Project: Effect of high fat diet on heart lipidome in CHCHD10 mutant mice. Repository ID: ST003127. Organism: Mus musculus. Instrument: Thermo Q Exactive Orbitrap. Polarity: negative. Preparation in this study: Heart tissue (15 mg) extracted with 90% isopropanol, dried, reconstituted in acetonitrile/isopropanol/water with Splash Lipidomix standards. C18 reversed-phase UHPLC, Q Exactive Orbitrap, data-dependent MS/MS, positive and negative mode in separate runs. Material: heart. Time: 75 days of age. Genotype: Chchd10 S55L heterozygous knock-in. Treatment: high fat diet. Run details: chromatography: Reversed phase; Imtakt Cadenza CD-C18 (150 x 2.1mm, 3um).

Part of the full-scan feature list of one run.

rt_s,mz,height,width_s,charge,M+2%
1193,769.6206,2.8e5,9,-,-
1193,1454.0952,1.2e5,8,1,57
1193,1331.0978,1.1e5,5,1,-
1193,847.6975,7.2e4,10,-,-
1193,1481.1141,6.5e4,5,-,-
1193,865.5742,5.8e4,9,-,-
1193,1527.1804,5.8e4,8,-,-
1193,924.5980,5.6e4,16,-,-
1194,695.5044,2.9e5,12,1,-
1194,535.5205,2.2e5,8,1,-
1194,842.6297,1.6e5,12,1,-
1194,1263.0725,1.4e5,7,1,-
1194,588.4938,1.2e5,10,-,-
1194,1506.1231,7.4e4,7,1,-
1194,1593.2065,7.1e4,7,-,-
1194,631.5237,5.4e4,8,-,-
1195,1279.8264,4.0e5,12,1,29
1195,586.4971,3.3e5,9,-,-
1195,811.5283,2.8e5,10,1,-
1195,846.5613,2.6e5,19,1,-
1195,819.6163,1.8e5,14,-,-
1195,1261.7650,1.4e5,17,1,-
1195,930.5467,1.3e5,10,-,-
1195,1581.1651,1.0e5,6,-,-
1195,861.7142,8.4e4,10,-,-
1195,856.5046,8.2e4,7,-,-
1195,681.5228,7.5e4,10,-,-
1195,550.5206,7.4e4,10,-,-
1195,853.5323,5.4e4,9,-,-
1195,575.5382,5.3e4,29,-,-
1195,1174.7390,5.3e4,7,-,-
1195,888.6041,5.0e4,15,-,-
1196,897.6333,5.2e5,14,1,13
1196,628.5528,3.5e5,14,1,-
1196,867.6321,1.7e5,19,-,-
1196,943.6001,1.4e5,9,1,-
1196,896.6396,1.4e5,9,-,-
1196,994.5993,1.4e5,13,1,-
1196,796.5446,1.1e5,15,-,-
1196,625.5532,1.0e5,10,-,-
1196,722.6058,9.4e4,9,-,-
1196,760.5667,9.2e4,8,-,-
1196,618.5245,8.7e4,10,-,-
1196,988.5822,7.8e4,12,-,-
1196,965.6196,7.8e4,8,-,-
1196,890.6300,7.7e4,8,-,-
1196,886.5567,7.0e4,15,-,-
1196,875.7285,6.8e4,12,-,-
1196,784.5051,6.1e4,7,-,-
1196,747.5174,5.5e4,19,-,-
1196,985.5725,5.3e4,6,-,-
1197,1233.7330,1.5e5,16,-,-
1197,898.5821,1.4e5,13,1,-
1197,722.5506,1.1e5,10,1,-
1197,914.6232,1.0e5,9,-,-
1197,910.6175,1.0e5,7,-,-
1197,934.6187,7.8e4,9,-,-
1198,870.5645,9.2e4,8,1,-
1198,1331.8195,7.3e4,10,-,-
1200,825.6061,3.2e5,9,1,23
1200,810.5289,2.4e5,38,-,-
1200,645.5428,2.3e5,12,1,-
1200,1564.1658,1.5e5,9,-,-
1200,1590.1817,9.2e4,6,1,74
1200,1561.2039,6.7e4,8,-,-
1200,1573.1394,6.0e4,9,-,-
1201,639.5325,5.6e5,9,1,-
1201,861.5398,4.9e5,8,-,-
1201,806.5678,2.2e5,5,-,-
1201,1554.1278,1.9e5,8,1,-
1201,612.5139,1.5e5,8,-,-
1201,840.5608,1.3e5,9,-,-
1201,906.5169,1.1e5,7,-,-
1201,1504.1115,7.7e4,6,1,-
1201,1576.1022,7.7e4,9,1,-
1201,929.5268,7.4e4,8,-,-
1201,902.5102,7.0e4,8,-,-
1201,797.5509,6.0e4,9,-,-
1201,851.5177,5.3e4,7,-,-
1201,1166.9915,4.9e4,29,-,-
1202,912.5362,2.5e5,7,1,24
1202,918.6603,1.3e5,9,1,-
1202,1217.7862,1.0e5,9,1,-
1202,1528.1116,6.1e4,9,1,-
1202,1557.1471,5.5e4,7,-,-
1203,786.5273,2.2e5,10,1,-
1203,1199.7974,1.0e5,9,1,-
1203,686.5747,7.5e4,9,1,-
1203,963.4940,6.3e4,8,-,-
1204,1544.1044,1.8e5,8,1,-
1204,766.5717,1.7e5,22,-,-
1204,782.5705,1.6e5,12,1,-
1204,715.5774,1.6e5,9,1,-
1204,1496.1071,1.5e5,9,1,-
1204,584.5266,1.5e5,7,1,-
1204,767.6063,1.1e5,9,1,-
1204,1135.7197,1.1e5,8,-,-
1204,601.5151,1.1e5,7,-,-
1204,1474.1206,9.1e4,7,-,-
1204,1034.7388,9.0e4,9,1,-
1204,906.6290,8.2e4,10,-,-
1204,1558.1789,7.2e4,16,1,-
1204,703.5635,7.0e4,6,-,-
1204,1529.2033,6.9e4,5,-,-
1204,663.6292,5.0e4,7,-,-
1205,820.5863,5.9e5,10,1,-
1205,1522.1217,5.7e5,8,1,46
1205,1532.1624,3.3e5,8,1,39
1205,842.5331,2.5e5,22,1,-
1205,1238.7696,2.5e5,21,-,-
1205,931.4916,1.6e5,10,1,-
1205,1465.1075,1.2e5,7,-,-
1205,1520.1045,1.1e5,10,1,-
1205,892.4862,9.1e4,10,-,-
1205,948.5198,9.0e4,13,1,-
1205,885.5498,8.9e4,28,-,-
1205,1488.0987,8.4e4,8,1,-
1205,1464.1009,8.2e4,8,-,-
1205,942.5034,8.1e4,13,1,-
1205,772.5287,5.1e4,16,-,-
1207,1512.1002,3.6e5,8,1,38
1207,828.5187,3.0e5,12,-,-
1207,874.5114,2.1e5,10,1,25
1207,820.5485,1.4e5,14,-,-
1207,931.6389,1.3e5,10,1,-
1207,790.5742,9.7e4,12,1,-
1207,1538.1158,8.3e4,13,-,-
1207,744.0151,8.3e4,5,-,-
1207,890.4871,6.4e4,9,-,-
1207,894.4850,6.0e4,10,-,-
1207,1164.7468,5.3e4,18,-,-
1208,868.6449,4.6e5,12,1,-
1208,880.5307,4.6e5,13,1,17
1208,802.5150,2.4e5,12,1,40
1208,1540.1307,1.8e5,8,1,-
1208,1008.7246,1.1e5,9,1,-
1208,1178.7824,7.9e4,9,1,-
1208,844.4826,7.5e4,5,-,-
1208,889.4820,6.7e4,10,-,-
1209,892.6418,2.1e5,11,1,-
1209,908.6382,1.6e5,12,-,-
1209,896.5072,6.0e4,13,-,-
1209,688.5294,5.9e4,7,-,-
1211,764.5606,5.8e5,12,1,-
1211,976.6972,1.3e5,11,1,-
1211,897.5187,1.2e5,13,-,-
1211,943.6718,9.7e4,12,1,-
1211,760.5674,8.8e4,8,1,-
1211,870.4994,5.4e4,14,-,-
1212,714.5463,2.4e5,11,1,-
1212,820.6141,1.7e5,9,1,-
1212,1516.1322,1.1e5,11,1,-
1212,952.6294,9.5e4,11,-,-
1212,1539.1205,6.1e4,12,-,-
1212,741.5946,6.0e4,9,-,-
1214,838.5601,5.5e5,12,1,17
1214,1586.9525,3.2e5,9,1,41
1214,914.6114,1.6e5,9,1,-
1214,1152.7643,1.5e5,11,1,-
1214,698.5506,1.4e5,9,1,24
1214,1369.8583,1.3e5,11,1,-
1214,833.5708,1.0e5,9,1,-
1214,863.6131,9.9e4,11,1,-
1214,1364.8511,7.0e4,7,-,-
1214,854.5338,5.0e4,9,-,-
1215,849.6706,5.3e5,9,1,16
1215,1162.7402,4.2e5,21,1,-
1215,857.6759,3.7e5,9,1,10
1215,855.5486,1.6e5,11,1,-
1215,906.5493,9.3e4,11,1,-
1215,1002.7120,6.5e4,11,1,-
1215,1295.7134,5.2e4,11,-,-
1216,816.6136,3.7e5,12,-,-
1216,910.6562,3.2e5,11,-,-
1216,1271.7031,7.0e4,16,1,-
1217,755.5796,1.6e5,14,1,-
1217,633.8856,1.3e5,13,-,-
1217,632.8863,1.1e5,21,-,-
1217,1183.7185,7.4e4,20,1,-
1217,867.6299,7.0e4,9,-,-
1218,1277.7213,2.1e5,9,1,34
1218,835.6375,1.8e5,8,1,-
1218,868.6092,1.8e5,9,1,-
1218,807.6178,1.5e5,7,1,39
1218,953.6208,1.5e5,11,1,-
1218,602.8916,1.5e5,28,1,31
1218,265.1481,1.4e5,12,-,-
1218,896.5797,1.3e5,7,1,-
1218,852.6558,1.2e5,13,1,-
1218,593.3725,1.2e5,8,2,-
1218,1225.7058,1.1e5,16,1,41
1218,902.6252,1.1e5,9,1,-
1218,979.6953,8.9e4,7,2,-
1218,601.8955,7.8e4,14,-,-
1218,1294.7072,7.7e4,14,-,-
1218,933.0378,7.5e4,6,2,-
1218,1193.7416,6.1e4,12,1,-
1218,570.9026,5.1e4,20,-,-
1218,232.9316,5.1e4,13,-,-
1219,231.9317,4.4e5,32,-,-
1219,634.8817,3.0e5,15,1,30
1219,808.5872,1.6e5,12,-,-
1219,869.6800,8.9e4,9,-,-
1219,1240.6612,8.6e4,11,1,-
1219,600.8974,8.2e4,14,-,-
1221,757.6187,1.5e5,11,1,-
1221,1551.2227,9.6e4,12,1,-
1221,1576.2270,5.9e4,7,-,-
1221,1548.1331,5.8e4,7,1,-
1221,989.6593,5.1e4,8,-,-
1222,1574.1494,6.8e4,9,-,-
1222,989.5087,5.2e4,7,1,-
1223,872.6411,1.9e5,13,1,-
1223,826.6419,1.6e5,11,1,-
1223,1577.2368,1.5e5,7,1,40
1223,908.5327,1.2e5,9,1,-
1223,960.6695,6.4e4,6,-,-
1223,200.6469,5.5e4,8,-,-
1224,887.5542,4.1e5,14,1,-
1224,1558.1583,3.5e5,7,1,37
1224,1582.1564,3.5e5,8,1,54
1224,938.5512,2.3e5,13,1,-
1224,836.5378,2.0e5,21,1,-
1224,862.5370,1.9e5,9,-,-
1224,894.6622,1.8e5,14,1,-
1224,740.5612,1.7e5,8,1,-
1224,886.5436,1.2e5,9,-,-
1224,766.5754,1.1e5,12,1,-
1224,955.5425,9.4e4,13,-,-
1224,1566.1807,8.0e4,9,1,60
1224,842.6301,7.2e4,19,-,-
1224,965.5102,7.2e4,14,1,-
1224,876.5508,7.1e4,12,-,-
1224,900.5520,6.7e4,10,1,-
1224,965.6597,6.7e4,8,-,-
1224,928.5202,5.3e4,14,-,-
1224,861.6040,5.2e4,12,-,-
1224,892.5622,5.2e4,12,-,-
1225,863.5543,5.3e5,14,1,-
1225,1235.7484,4.4e5,22,1,-
1225,911.6518,4.2e5,22,1,15
1225,841.5724,3.6e5,10,1,-
1225,1240.7850,1.7e5,17,1,-
1225,783.6367,9.9e4,9,1,-
1225,1580.1388,9.3e4,8,1,-
1225,1006.5391,7.6e4,12,1,-
1225,904.5234,7.1e4,12,1,-
1225,1590.1827,5.4e4,9,1,-
1226,931.5413,1.2e5,12,1,-
1226,809.5983,1.1e5,15,1,-
1226,982.5400,9.9e4,14,1,-
1226,979.6370,9.8e4,9,1,-
1226,1303.7361,6.8e4,21,1,-
1226,746.5125,6.4e4,35,1,-
1226,926.5088,5.4e4,11,1,-
1228,868.6450,3.8e5,10,1,-
1228,914.5517,3.6e5,12,1,-
1228,1344.1193,3.1e5,8,1,54
1228,860.5974,1.0e5,8,-,-
1229,1368.1187,1.9e5,8,1,53
1229,934.6567,9.3e4,8,1,-
1229,930.5269,7.4e4,13,-,-
1229,710.5352,5.1e4,8,-,-
1229,649.9541,5.0e4,16,-,-
1230,818.6293,3.4e5,7,1,26
1230,751.6216,2.3e5,9,1,-
1230,876.7154,1.8e5,8,1,-
1230,890.7279,1.5e5,8,1,-
1230,705.4635,8.9e4,7,-,-
1230,662.5134,7.0e4,9,-,-
1230,736.5674,7.0e4,9,-,-
1230,692.4493,6.2e4,8,-,-
1230,862.6973,5.9e4,7,-,-
1231,820.5869,4.7e5,9,1,-
1231,724.5196,3.9e5,10,1,-
1231,1239.7815,3.0e5,19,-,-
1231,709.4590,2.2e5,8,1,-
1231,689.4021,2.0e5,8,1,65
1231,1201.7671,1.4e5,19,1,-
1231,249.9783,1.2e5,169,-,-
1231,725.3800,1.1e5,7,1,97
1231,858.7188,1.0e5,8,1,-
1231,904.7453,9.7e4,9,1,-
1231,1166.0569,9.3e4,6,1,56
1231,699.4300,8.6e4,7,1,-
1231,740.4184,6.1e4,7,-,-
1231,632.9391,6.1e4,36,-,-
1231,638.5375,5.5e4,9,-,-
1231,851.5183,5.4e4,23,-,-
1231,742.4178,5.1e4,6,-,-
1232,1016.7268,3.9e5,9,1,21
1232,870.6542,9.8e4,15,-,-
1232,712.5673,8.3e4,8,-,-
1232,790.5749,6.0e4,6,-,-
1232,1000.5264,5.6e4,16,-,-
1233,865.5713,3.8e5,8,1,22
1233,843.5905,1.5e5,10,-,-
1233,595.5438,1.5e5,9,1,-
1233,235.9262,7.6e4,146,-,-
1233,985.5668,7.3e4,10,-,-
1233,957.5573,6.0e4,6,-,-
1233,774.5809,5.9e4,10,-,-
1233,894.6225,5.8e4,10,-,-
1233,842.5928,5.3e4,5,-,-
1233,1084.7144,5.2e4,8,-,-
1233,1263.7783,5.0e4,15,1,-
1235,916.5669,2.4e5,9,1,-
1235,889.5699,1.4e5,10,1,-
1235,933.5575,1.1e5,7,1,-
1235,940.5654,9.5e4,12,-,-
1235,762.6040,8.1e4,10,1,-
1235,1033.7166,6.1e4,6,-,-
1235,902.7295,5.9e4,8,-,-
1236,715.4174,1.1e5,7,1,-
1236,652.5466,9.1e4,13,-,-
1236,636.5139,7.3e4,8,-,-
1236,984.5561,7.2e4,8,-,-
1236,826.5607,6.4e4,12,1,-
1236,732.5538,6.1e4,6,-,-
1237,590.5505,4.5e5,10,1,12
1237,758.5712,4.3e5,10,1,14
1237,662.5737,3.6e5,13,1,-
1237,872.5788,3.3e5,13,1,23
1237,679.5641,2.9e5,13,1,-
1237,1007.7008,1.3e5,6,1,-
1237,862.5550,9.2e4,5,-,-
1237,844.5931,7.1e4,8,-,-
1237,916.7434,6.2e4,6,-,-
1237,736.5514,5.4e4,8,-,-
1237,884.7363,5.0e4,12,-,-
1237,379.1562,5.0e4,9,-,-
1238,822.6044,3.8e5,8,1,-
1238,1058.6993,1.6e5,5,1,-
1238,996.6163,1.1e5,7,-,-
1238,845.6484,9.3e4,6,-,-
1238,945.6172,9.0e4,7,-,-
1238,980.6820,5.7e4,7,1,-
1239,928.6271,4.4e5,12,1,15
1239,877.6297,2.8e5,13,1,-
1239,936.6697,1.3e5,9,1,-
1239,850.6080,1.3e5,12,-,-
1239,735.4749,1.2e5,10,1,-
1239,1371.1373,9.8e4,9,1,-
1239,695.5470,9.4e4,19,1,-
1239,862.5377,8.7e4,6,-,-
1239,787.5236,7.8e4,9,-,-
1239,944.7068,7.0e4,10,-,-
1239,1320.1202,6.8e4,7,1,-
1239,1145.7416,5.9e4,16,1,-
1239,918.5859,5.3e4,16,1,-
1239,1561.1733,5.2e4,7,-,-
1240,1383.8737,4.1e5,10,1,37
1240,872.6845,2.6e5,10,1,-
1240,770.5331,2.1e5,9,1,-
1240,841.5722,1.6e5,10,1,-
1240,692.3411,1.4e5,7,-,-
1240,864.5621,1.3e5,9,-,-
1240,777.6372,1.3e5,12,1,-
1240,959.6435,8.3e4,6,-,-
1240,999.7603,6.4e4,8,-,-
1240,1558.1540,5.7e4,6,1,-
1242,705.5796,4.0e5,10,1,11
1242,678.5615,1.3e5,12,-,-
1242,1010.6414,1.1e5,10,1,-
1242,1002.5972,7.5e4,9,-,-
1242,889.6721,7.0e4,9,1,-
1242,970.5991,5.6e4,9,1,-
1242,786.5199,5.5e4,13,-,-
1242,1337.8681,5.1e4,8,-,-
1243,797.6487,5.9e5,10,1,16
1243,796.5483,4.6e5,12,1,-
1243,942.6523,3.7e5,12,1,18
1243,993.6511,3.5e5,12,1,19
1243,902.6111,3.3e5,12,1,19
1243,851.6143,2.9e5,12,1,25
1243,1541.2384,2.0e5,7,1,37
1243,941.6362,2.0e5,9,-,-
1243,987.6358,1.4e5,12,1,-
1243,909.6453,1.0e5,10,-,-
1243,214.4216,8.8e4,8,-,-
1243,1508.1441,8.3e4,6,1,83
1243,814.5433,7.5e4,15,1,-
1243,1005.6082,7.0e4,8,-,-
1243,1009.6235,7.0e4,13,-,-
1243,1061.6400,7.0e4,25,-,-
1243,1294.1035,5.1e4,9,-,-
1244,1591.2534,2.6e5,9,1,63
1244,870.6225,1.5e5,14,-,-
1244,1266.9862,1.2e5,411,-,-
1244,824.5971,1.1e5,7,1,40
1244,932.6242,6.8e4,8,-,-
1245,872.6212,5.9e4,9,-,-
1245,299.2591,5.0e4,51,-,-
1246,910.6551,2.5e5,10,-,-
1246,863.6880,1.9e5,7,1,-
1246,1515.2241,1.3e5,10,1,66
1246,1165.7601,1.1e5,21,-,-
1246,998.7540,1.0e5,10,-,-
1246,712.5659,8.8e4,10,1,-
1246,864.6544,7.5e4,15,-,-
